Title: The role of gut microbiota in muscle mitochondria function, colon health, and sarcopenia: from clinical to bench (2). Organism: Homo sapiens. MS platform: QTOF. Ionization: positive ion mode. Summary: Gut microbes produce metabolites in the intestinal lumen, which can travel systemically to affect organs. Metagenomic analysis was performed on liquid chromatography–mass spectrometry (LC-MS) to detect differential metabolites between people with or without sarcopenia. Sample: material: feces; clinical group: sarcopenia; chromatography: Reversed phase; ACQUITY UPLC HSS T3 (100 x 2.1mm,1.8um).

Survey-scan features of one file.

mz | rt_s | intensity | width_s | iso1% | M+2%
499.374 | 594 | 3.3e2 | 5 | - | -
577.403 | 594 | 8.2e2 | 4 | - | -
485.359 | 594 | 5.4e2 | 25 | - | -
533.380 | 594 | 5.3e2 | 5 | - | -
548.335 | 594 | 3.8e2 | 3 | - | -
471.307 | 594 | 3.8e2 | 4 | - | -
409.346 | 594 | 3.0e2 | 8 | - | -
515.333 | 595 | 6.0e2 | 6 | - | -
531.365 | 595 | 9.3e2 | 6 | 50 | -
397.271 | 595 | 8.0e2 | 2 | - | -
457.291 | 595 | 7.6e2 | 5 | - | -
457.329 | 595 | 6.2e2 | 3 | - | -
615.313 | 595 | 4.5e2 | 4 | - | -
613.298 | 595 | 4.2e2 | 5 | - | -
610.418 | 595 | 3.8e2 | 2 | - | -
599.464 | 595 | 3.8e2 | 5 | - | -
547.359 | 595 | 3.1e2 | 4 | - | -
513.354 | 595 | 3.1e2 | 2 | - | -
967.695 | 595 | 3.1e2 | 2 | - | -
629.436 | 595 | 2.6e2 | 3 | - | -
324.290 | 596 | 1.7e3 | 3 | 22 | -
501.354 | 596 | 1.7e3 | 8 | 36 | -
631.452 | 596 | 3.7e2 | 6 | - | -
575.390 | 596 | 3.6e2 | 6 | - | -
549.375 | 596 | 3.0e2 | 4 | - | -
559.395 | 596 | 7.6e2 | 6 | - | -
555.367 | 596 | 3.2e2 | 2 | - | -
586.417 | 597 | 6.3e2 | 3 | - | -
499.339 | 597 | 5.9e2 | 16 | - | -
591.316 | 597 | 6.8e2 | 7 | - | -
205.143 | 598 | 6.5e2 | 46 | - | -
401.341 | 598 | 3.7e2 | 2 | - | -
732.544 | 598 | 3.2e2 | 3 | - | -
87.044 | 598 | 1.5e3 | 47 | - | -
228.129 | 598 | 4.9e2 | 14 | - | -
552.272 | 599 | 3.9e2 | 2 | - | -
427.245 | 599 | 5.9e2 | 4 | - | -
305.245 | 599 | 4.3e2 | 32 | - | -
89.059 | 599 | 2.8e2 | 6 | - | -
688.519 | 600 | 6.4e2 | 6 | - | -
163.133 | 600 | 4.2e2 | 36 | - | -
462.366 | 600 | 3.6e2 | 4 | - | -
295.227 | 601 | 3.8e2 | 6 | - | -
644.493 | 601 | 7.6e2 | 9 | 52 | -
546.387 | 601 | 2.5e2 | 2 | - | -
207.158 | 602 | 3.0e2 | 7 | - | -
369.347 | 602 | 6.4e2 | 2 | - | -
391.330 | 602 | 4.3e2 | 3 | - | -
229.142 | 602 | 3.4e2 | 8 | - | -
80.948 | 602 | 3.2e2 | 8 | - | -
223.169 | 602 | 2.8e2 | 16 | - | -
104.993 | 603 | 4.0e2 | 20 | - | -
600.467 | 603 | 1.4e3 | 7 | 36 | -
605.424 | 603 | 4.0e2 | 8 | - | -
107.967 | 604 | 5.2e2 | 53 | - | -
441.261 | 604 | 4.0e2 | 3 | - | -
743.411 | 605 | 5.9e2 | 2 | - | -
299.258 | 605 | 8.8e2 | 3 | - | -
343.222 | 605 | 8.6e2 | 4 | - | -
281.248 | 605 | 7.2e2 | 4 | - | -
561.397 | 605 | 5.8e2 | 7 | - | -
323.294 | 605 | 4.1e2 | 3 | - | -
363.286 | 605 | 4.0e2 | 3 | - | -
429.344 | 606 | 1.5e3 | 3 | - | -
344.316 | 606 | 9.0e2 | 4 | - | -
455.334 | 607 | 4.9e2 | 6 | - | -
517.370 | 607 | 8.0e2 | 6 | - | -
590.308 | 607 | 6.7e2 | 4 | - | -
658.473 | 608 | 5.2e2 | 3 | - | -
548.402 | 608 | 4.2e2 | 2 | - | -
473.344 | 609 | 1.2e3 | 6 | 25 | -
529.348 | 609 | 3.2e2 | 8 | - | -
485.323 | 609 | 1.5e3 | 10 | 27 | -
614.446 | 610 | 7.1e2 | 4 | 48 | -
497.352 | 610 | 4.0e2 | 12 | - | -
430.321 | 610 | 3.9e2 | 5 | - | -
89.060 | 610 | 3.3e2 | 7 | - | -
425.367 | 611 | 5.9e2 | 8 | - | -
158.964 | 611 | 3.4e2 | 32 | - | -
570.420 | 611 | 4.8e2 | 3 | - | -
429.319 | 612 | 1.4e3 | 7 | - | -
628.200 | 612 | 5.6e2 | 3 | - | -
614.481 | 612 | 3.1e2 | 9 | - | -
195.122 | 612 | 3.8e2 | 8 | - | -
363.310 | 612 | 3.5e2 | 6 | - | -
336.312 | 612 | 3.2e2 | 3 | - | -
437.341 | 613 | 1.6e3 | 17 | - | -
380.337 | 613 | 9.6e2 | 7 | - | -
385.292 | 613 | 8.5e2 | 7 | - | -
631.453 | 613 | 3.1e2 | 2 | - | -
443.351 | 613 | 1.7e3 | 28 | 30 | -
461.362 | 613 | 1.5e3 | 7 | 41 | -
618.427 | 613 | 3.9e2 | 3 | - | -
401.267 | 614 | 2.6e2 | 5 | - | -
438.344 | 614 | 7.4e2 | 16 | - | -
130.159 | 615 | 4.3e2 | 63 | - | -
557.293 | 615 | 2.8e2 | 2 | - | -
574.318 | 616 | 7.3e2 | 4 | - | -
442.263 | 616 | 6.7e2 | 14 | - | -
391.336 | 617 | 2.5e2 | 3 | - | -
475.343 | 617 | 5.4e2 | 22 | - | -
453.369 | 617 | 4.2e2 | 2 | - | -
419.330 | 618 | 9.7e2 | 16 | 35 | -
372.309 | 618 | 3.8e2 | 3 | - | -
557.380 | 618 | 2.9e2 | 4 | - | -
207.159 | 619 | 3.2e2 | 27 | - | -
295.227 | 619 | 2.7e2 | 6 | - | -
469.328 | 620 | 3.5e2 | 4 | - | -
229.142 | 620 | 2.8e2 | 4 | - | -
436.341 | 621 | 9.2e2 | 4 | - | -
280.263 | 621 | 8.8e2 | 3 | - | -
431.352 | 621 | 8.6e2 | 4 | - | -
448.354 | 621 | 6.0e2 | 3 | - | -
336.324 | 621 | 5.1e2 | 4 | - | -
529.889 | 621 | 5.0e2 | 57 | - | -
457.330 | 621 | 3.9e2 | 12 | - | -
540.440 | 621 | 6.6e2 | 4 | - | -
562.418 | 621 | 5.9e2 | 3 | - | -
552.436 | 622 | 4.5e2 | 3 | - | -
574.417 | 622 | 4.4e2 | 3 | - | -
300.290 | 623 | 6.9e2 | 4 | - | -
404.291 | 624 | 1.6e3 | 3 | 25 | -
403.284 | 624 | 1.2e3 | 3 | - | -
732.466 | 624 | 6.7e2 | 3 | - | -
538.386 | 624 | 5.8e2 | 10 | - | -
426.273 | 624 | 3.8e2 | 2 | - | -
505.349 | 624 | 3.0e2 | 5 | - | -
421.378 | 625 | 5.3e2 | 3 | - | -
533.381 | 625 | 3.7e2 | 8 | - | -
737.421 | 625 | 3.6e2 | 2 | - | -
570.914 | 626 | 2.8e2 | 3 | - | -
600.416 | 626 | 1.1e3 | 12 | 42 | -
467.349 | 626 | 4.7e2 | 2 | - | -
644.492 | 627 | 2.6e2 | 4 | - | -
618.427 | 627 | 3.6e2 | 6 | - | -
314.305 | 627 | 3.1e2 | 2 | - | -
223.205 | 628 | 5.2e2 | 4 | - | -
372.311 | 628 | 3.0e2 | 2 | - | -
551.262 | 629 | 1.2e3 | 3 | - | -
746.561 | 629 | 4.5e2 | 9 | - | -
533.380 | 630 | 3.5e2 | 8 | - | -
425.341 | 630 | 2.6e2 | 4 | - | -
457.330 | 631 | 2.7e2 | 2 | - | -
702.534 | 632 | 9.1e2 | 9 | 47 | -
480.367 | 632 | 5.4e2 | 3 | - | -
381.300 | 632 | 3.9e2 | 5 | - | -
631.453 | 632 | 3.7e2 | 3 | - | -
463.340 | 632 | 2.7e2 | 5 | - | -
588.433 | 634 | 7.6e2 | 4 | - | -
336.326 | 634 | 5.2e2 | 8 | - | -
505.348 | 634 | 3.0e2 | 6 | - | -
566.452 | 634 | 1.1e3 | 4 | 40 | -
403.237 | 635 | 5.0e2 | 3 | - | -
615.486 | 635 | 9.5e2 | 9 | - | -
309.242 | 635 | 3.2e2 | 2 | - | -
441.335 | 635 | 3.2e2 | 11 | - | -
367.281 | 636 | 3.4e2 | 2 | - | -
352.321 | 636 | 9.0e2 | 4 | - | -
374.303 | 636 | 4.8e2 | 5 | - | -
637.406 | 636 | 3.6e2 | 2 | - | -
659.511 | 637 | 6.1e2 | 8 | - | -
663.462 | 637 | 4.3e2 | 11 | - | -
619.437 | 637 | 6.7e2 | 9 | - | -
423.361 | 637 | 5.2e2 | 26 | - | -
205.122 | 637 | 3.3e2 | 6 | - | -
455.350 | 638 | 3.2e2 | 2 | - | -
468.357 | 638 | 5.5e2 | 9 | - | -
618.426 | 638 | 4.5e2 | 4 | - | -
415.357 | 639 | 5.8e2 | 3 | - | -
326.305 | 639 | 6.0e2 | 3 | - | -
780.466 | 639 | 5.2e2 | 3 | - | -
575.412 | 640 | 8.9e2 | 9 | 34 | -
483.408 | 640 | 1.4e3 | 9 | - | -
457.367 | 640 | 5.4e2 | 3 | - | -
521.419 | 640 | 2.9e2 | 5 | - | -
283.174 | 641 | 5.0e2 | 10 | - | -
531.386 | 641 | 1.4e3 | 8 | 31 | -
163.133 | 641 | 2.6e2 | 10 | - | -
239.149 | 642 | 5.8e2 | 13 | - | -
195.122 | 642 | 5.0e2 | 13 | - | -
644.491 | 642 | 2.6e2 | 6 | - | -
499.339 | 643 | 2.7e2 | 3 | - | -
560.367 | 645 | 9.0e2 | 11 | 28 | -
151.096 | 645 | 4.9e2 | 16 | - | -
485.324 | 645 | 3.1e2 | 2 | - | -
444.339 | 646 | 8.3e2 | 9 | - | -
660.293 | 646 | 3.4e2 | 12 | - | -
350.326 | 646 | 7.7e2 | 10 | - | -
89.060 | 646 | 5.2e2 | 13 | - | -
429.333 | 646 | 4.7e2 | 25 | - | -
355.282 | 647 | 6.5e2 | 11 | - | -
377.326 | 647 | 5.8e2 | 9 | - | -
399.308 | 647 | 1.6e3 | 9 | 25 | -
409.379 | 648 | 1.4e3 | 4 | 30 | -
431.359 | 648 | 4.7e2 | 4 | - | -
674.462 | 650 | 1.4e3 | 3 | 41 | -
679.417 | 650 | 5.7e2 | 3 | - | -
551.264 | 651 | 1.6e3 | 3 | 40 | -
455.279 | 651 | 6.0e2 | 3 | - | -
533.381 | 651 | 3.6e2 | 5 | - | -
